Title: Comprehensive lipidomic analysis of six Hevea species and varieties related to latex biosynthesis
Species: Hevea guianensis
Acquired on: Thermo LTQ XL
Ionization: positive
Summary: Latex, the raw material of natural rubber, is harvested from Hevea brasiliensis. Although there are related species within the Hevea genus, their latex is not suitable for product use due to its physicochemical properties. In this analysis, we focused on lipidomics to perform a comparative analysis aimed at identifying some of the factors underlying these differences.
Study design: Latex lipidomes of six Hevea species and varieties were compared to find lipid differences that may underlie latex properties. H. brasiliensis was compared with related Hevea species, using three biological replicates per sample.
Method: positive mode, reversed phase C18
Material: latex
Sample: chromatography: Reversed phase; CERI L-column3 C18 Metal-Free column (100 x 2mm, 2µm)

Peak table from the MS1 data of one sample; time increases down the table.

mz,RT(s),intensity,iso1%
595.2,957,6.7e3,-
313.3,957,3.2e3,-
1146.6,957,3.0e3,-
299.1,960,5.2e3,-
1033.6,960,4.0e3,-
1028.7,960,3.7e3,-
297.1,960,3.0e3,-
371.1,965,7.2e3,-
445.1,965,5.2e3,-
341.1,965,4.9e3,-
1247.7,965,4.2e3,-
841.5,974,4.2e3,85
573.3,974,3.3e3,-
427.2,975,3.2e3,-
870.7,975,2.8e3,-
886.5,976,4.6e3,-
225.0,976,2.8e3,-
707.4,977,5.4e3,-
887.5,977,4.3e3,-
209.1,977,3.5e3,-
639.2,977,3.2e3,-
858.5,978,4.2e3,-
534.5,978,3.6e3,-
356.1,978,2.9e3,-
1042.7,980,4.5e3,-
219.2,980,4.2e3,-
696.5,982,8.1e3,48
207.1,982,6.9e3,-
815.5,982,6.4e3,41
751.6,984,4.2e3,57
349.2,984,3.5e3,-
487.3,984,2.6e3,-
810.6,986,8.6e3,45
963.6,1001,8.2e3,-
790.4,1001,4.1e3,-
516.4,1005,8.8e3,-
537.4,1005,7.2e3,-
713.2,1009,2.6e3,-
599.5,1012,8.5e3,-
719.5,1012,4.7e3,-
573.5,1012,3.6e3,-
231.1,1012,2.5e3,-
596.2,1014,2.2e3,-
662.5,1017,8.0e3,-
372.1,1017,2.0e3,-
292.1,1017,1.9e3,-
813.2,1020,2.2e3,-
1254.8,1024,9.4e3,-
726.5,1024,6.9e3,-
428.3,1024,4.1e3,-
639.2,1024,2.9e3,-
221.1,1028,3.6e3,-
884.3,1028,3.1e3,-
349.2,1028,2.3e3,-
371.1,1036,8.7e3,-
812.6,1036,7.3e3,-
817.5,1036,4.9e3,-
219.2,1040,3.6e3,-
645.5,1044,4.7e3,-
934.6,1044,3.9e3,-
503.1,1047,5.6e3,-
341.1,1047,5.1e3,-
939.6,1047,5.1e3,-
716.2,1048,7.0e3,-
487.3,1048,2.7e3,-
883.2,1050,5.2e3,-
297.1,1050,2.4e3,-
1003.3,1054,3.6e3,-
575.5,1058,7.9e3,37
580.5,1062,2.7e3,-
659.5,1066,9.1e3,-
780.5,1066,8.0e3,53
359.0,1066,4.7e3,-
519.2,1066,4.6e3,-
745.3,1066,4.5e3,-
1010.4,1070,7.9e3,-
401.1,1070,4.2e3,-
721.5,1074,5.8e3,-
530.4,1074,4.3e3,-
209.1,1078,3.1e3,-
373.1,1081,1.8e3,-
341.1,1081,7.6e3,-
532.4,1081,3.4e3,-
687.2,1081,2.8e3,-
544.5,1083,5.2e3,-
779.6,1091,5.5e3,-
674.5,1091,3.9e3,-
695.5,1091,2.5e3,-
607.4,1091,6.4e3,-
423.3,1091,2.7e3,-
998.3,1091,2.3e3,-
299.1,1094,5.5e3,-
235.1,1094,5.0e3,-
537.5,1095,7.3e3,-
356.3,1095,3.8e3,-
371.1,1097,7.8e3,-
642.5,1097,3.8e3,-
619.5,1097,3.6e3,-
487.3,1097,3.2e3,-
763.4,1097,2.5e3,-
209.1,1101,3.6e3,-
219.2,1101,3.4e3,-
717.2,1101,2.5e3,-
705.5,1101,2.3e3,-
941.6,1102,4.3e3,-
203.2,1102,1.7e3,-
814.6,1106,9.4e3,-
1000.6,1106,7.1e3,51
737.2,1106,4.0e3,-
423.3,1110,3.5e3,-
639.2,1114,3.5e3,-
1146.5,1118,3.5e3,-
1031.5,1118,2.5e3,-
1129.9,1122,9.4e3,-
1236.8,1122,4.3e3,-
813.2,1126,4.3e3,-
327.3,1126,3.7e3,-
209.1,1130,3.9e3,-
767.3,1130,3.4e3,-
577.5,1130,3.3e3,-
731.6,1134,6.3e3,-
223.1,1134,5.4e3,-
790.4,1138,4.9e3,-
752.5,1142,4.7e3,-
884.2,1142,4.4e3,-
249.1,1142,3.1e3,-
745.5,1142,2.9e3,-
762.3,1147,4.2e3,-
1010.4,1151,9.1e3,-
415.1,1151,6.9e3,-
221.1,1151,4.7e3,-
808.2,1151,4.5e3,-
219.2,1151,4.0e3,-
718.5,1151,4.0e3,-
356.1,1151,3.5e3,-
610.2,1151,2.9e3,-
349.2,1155,3.4e3,-
306.2,1159,6.8e3,-
415.0,1159,5.4e3,-
380.3,1159,4.5e3,-
281.1,1159,3.2e3,-
331.2,1159,2.6e3,-
807.2,1167,7.1e3,-
383.3,1167,6.3e3,-
519.2,1167,5.0e3,-
687.2,1167,2.9e3,-
503.1,1176,5.8e3,-
663.2,1183,9.4e3,-
737.2,1183,5.9e3,-
359.0,1183,5.1e3,-
1146.5,1187,7.8e3,-
341.1,1187,6.7e3,-
1303.3,1187,6.6e3,-
209.1,1187,4.8e3,-
223.1,1195,6.6e3,-
497.2,1199,6.3e3,-
281.1,1211,7.3e3,-
684.2,1215,7.6e3,-
341.1,1215,6.0e3,-
1004.3,1215,3.2e3,-
519.2,1219,5.0e3,-
820.6,1223,7.3e3,-
763.3,1223,2.1e3,-
589.5,1223,1.8e3,-
349.2,1227,3.1e3,-
305.2,1227,2.7e3,-
596.2,1227,2.7e3,-
313.3,1231,9.0e3,-
631.5,1231,7.1e3,-
575.5,1235,8.0e3,-
1080.3,1235,2.9e3,-
657.5,1240,7.8e3,-
714.6,1240,4.5e3,-
689.5,1248,5.5e3,-
719.5,1248,5.4e3,-
742.6,1248,5.0e3,75
790.4,1248,4.6e3,-
565.6,1256,9.4e3,-
331.2,1256,3.6e3,-
1222.3,1256,3.2e3,-
1035.7,1260,8.1e3,57
995.7,1260,6.6e3,-
1058.8,1260,5.6e3,-
745.5,1260,3.9e3,-
597.3,1260,2.3e3,-
889.7,1264,8.9e3,-
977.7,1264,8.4e3,62
1072.8,1264,5.2e3,-
231.1,1264,1.9e3,-
327.2,1268,4.1e3,-
793.2,1268,2.8e3,-
814.2,1268,2.5e3,-
738.2,1268,1.7e3,-
355.2,1272,8.0e3,-
1004.3,1272,4.4e3,-
617.5,1276,7.7e3,44
1001.7,1276,4.8e3,-
808.2,1281,7.3e3,42
1086.8,1281,6.9e3,62
761.6,1281,5.3e3,-
1049.7,1281,5.3e3,-
991.7,1281,5.1e3,77
291.2,1281,4.1e3,-
756.6,1285,7.7e3,52
551.5,1285,6.1e3,-
1063.7,1285,4.2e3,-
790.3,1285,3.9e3,-
483.4,1285,3.3e3,-
617.5,1289,7.9e3,-
339.3,1293,8.8e3,-
900.7,1297,5.9e3,-
1038.8,1297,4.3e3,-
1005.7,1297,4.0e3,-
1073.8,1297,3.3e3,-
638.6,1297,2.4e3,-
1017.7,1301,4.6e3,-
209.1,1301,3.8e3,-
1031.6,1301,2.9e3,-
597.3,1301,2.8e3,-
666.6,1305,9.4e3,-
223.1,1305,7.0e3,-
977.7,1305,3.7e3,66
1012.5,1305,2.4e3,-
1007.8,1309,7.1e3,-
1077.8,1309,3.8e3,-
249.1,1309,3.7e3,-
726.6,1309,3.2e3,-
947.7,1313,6.2e3,-
1019.8,1313,5.6e3,59
1021.8,1313,4.0e3,-
331.2,1322,4.3e3,-
591.4,1326,8.4e3,-
790.4,1326,5.5e3,-
327.2,1326,4.0e3,-
721.6,1326,3.6e3,-
1015.7,1330,5.7e3,54
836.3,1330,4.2e3,-
295.1,1330,3.1e3,-
395.4,1330,2.5e3,-
503.1,1334,8.8e3,-
299.1,1334,6.4e3,-
577.1,1334,6.0e3,-
770.7,1334,4.8e3,-
1038.8,1338,6.3e3,-
445.1,1338,5.0e3,-
639.2,1338,4.0e3,-
357.0,1338,3.6e3,-
933.7,1338,2.7e3,-
862.7,1342,5.5e3,-
1015.7,1342,3.6e3,87
836.3,1342,3.5e3,-
430.1,1342,2.7e3,-
1259.6,1346,7.9e3,-
453.3,1346,5.0e3,-
219.2,1346,4.5e3,-
331.2,1346,3.8e3,-
300.1,1346,1.8e3,-
784.7,1350,9.2e3,47
789.6,1350,6.1e3,-
579.4,1350,4.4e3,-
1029.7,1350,3.7e3,-
1011.5,1354,6.4e3,-
532.4,1354,4.7e3,-
1019.7,1354,2.9e3,-
359.0,1358,5.0e3,-
885.3,1358,1.9e3,-
830.7,1363,8.2e3,54
696.6,1363,3.8e3,-
928.3,1363,2.7e3,-
1066.8,1367,5.6e3,-
1079.3,1367,4.0e3,66
498.2,1371,2.7e3,-
749.5,1375,8.4e3,-
1003.3,1375,7.9e3,64
790.3,1375,4.4e3,-
1250.9,1375,4.0e3,-
829.2,1375,2.8e3,-
894.7,1379,9.4e3,-
415.1,1379,8.2e3,-
814.2,1379,3.9e3,-
1260.6,1379,3.7e3,-
249.1,1383,3.9e3,-
489.1,1383,3.6e3,-
1046.8,1383,3.0e3,-
793.2,1387,3.5e3,-
763.4,1387,3.0e3,-
905.2,1387,2.4e3,-
497.2,1391,7.4e3,-
789.2,1391,4.8e3,-
745.3,1399,5.9e3,-
646.6,1404,8.4e3,-
646.7,1407,9.3e3,-
1048.8,1417,7.2e3,-
882.7,1421,9.3e3,70
1011.4,1421,8.7e3,-
299.1,1425,5.8e3,-
1079.8,1425,4.1e3,-
221.1,1429,5.3e3,-
698.2,1429,4.8e3,-
519.2,1429,4.2e3,-
1259.6,1433,8.9e3,-
341.1,1433,7.8e3,-
1007.7,1437,5.5e3,-
910.7,1437,4.8e3,-
965.7,1437,4.6e3,-
737.2,1441,4.9e3,-
341.1,1445,6.8e3,-
755.6,1445,5.9e3,-
746.5,1449,6.8e3,-
813.2,1449,6.2e3,47
730.7,1449,4.3e3,-
851.7,1453,5.5e3,-
836.3,1453,3.4e3,-
519.2,1457,4.6e3,-
950.7,1461,9.4e3,60
1224.9,1465,8.6e3,81
331.2,1465,7.0e3,-
1229.9,1465,6.7e3,86
281.1,1465,6.5e3,-
687.2,1465,4.5e3,-
349.2,1465,3.9e3,-
429.3,1473,9.3e3,40
401.1,1473,5.1e3,-
1031.5,1473,4.8e3,-
793.2,1473,4.0e3,-
1231.9,1477,8.9e3,-
1013.7,1477,5.3e3,-
249.1,1477,4.8e3,-
205.2,1477,4.4e3,-
413.3,1477,3.8e3,-
595.2,1485,7.3e3,-
641.5,1489,9.1e3,-
808.2,1489,8.8e3,-
1055.8,1489,7.7e3,-
1017.8,1489,6.7e3,-
810.7,1489,6.2e3,-
445.1,1489,4.7e3,-
498.2,1489,4.2e3,-
913.8,1493,8.8e3,-
277.2,1493,6.1e3,-
737.2,1493,5.3e3,-
926.7,1493,4.8e3,-
209.1,1493,4.6e3,-
503.1,1498,6.3e3,-
954.8,1502,8.7e3,-
1232.9,1502,6.4e3,-
1243.4,1502,6.3e3,-
927.2,1506,6.4e3,-
415.1,1506,5.6e3,-
1079.3,1510,7.2e3,99
219.1,1590,7.6e3,-
1000.8,1597,6.5e3,-
503.1,1601,7.8e3,-
789.2,1621,8.2e3,-
1432.1,1621,8.2e3,130
299.1,1633,5.7e3,-
809.7,1637,8.2e3,-
730.7,1637,7.1e3,-
409.3,1637,7.0e3,-
790.3,1637,6.1e3,-
503.1,1641,5.5e3,-
383.4,1649,8.6e3,-
883.8,1649,7.8e3,-
1271.9,1649,7.4e3,-
315.3,1649,7.2e3,-
975.3,1653,6.6e3,-
839.8,1653,5.6e3,-
537.5,1657,6.7e3,-
415.0,1657,6.2e3,-
993.4,1657,4.7e3,-
862.8,1661,7.5e3,-
331.2,1665,8.5e3,-
395.4,1665,6.6e3,-
639.2,1665,4.4e3,-
281.1,1669,4.9e3,-
916.8,1673,9.3e3,-
702.6,1678,7.9e3,-
249.1,1678,6.1e3,-
790.4,1678,4.8e3,-
223.1,1682,7.6e3,-
864.8,1682,7.3e3,-
1081.3,1682,5.7e3,-
866.8,1686,8.3e3,-
975.7,1686,5.0e3,-
789.2,1690,8.3e3,-
579.5,1690,6.3e3,-
737.2,1690,5.5e3,-
698.2,1698,9.1e3,-
885.3,1698,8.0e3,-
209.0,1698,6.4e3,-
976.3,1698,6.2e3,-
664.5,1702,8.5e3,-
249.1,1702,8.0e3,-
596.2,1702,6.6e3,-
219.2,1702,5.8e3,-
327.3,1706,7.1e3,-
687.2,1706,7.0e3,-
867.8,1706,5.9e3,-
925.3,1706,4.0e3,-
221.1,1710,5.6e3,-
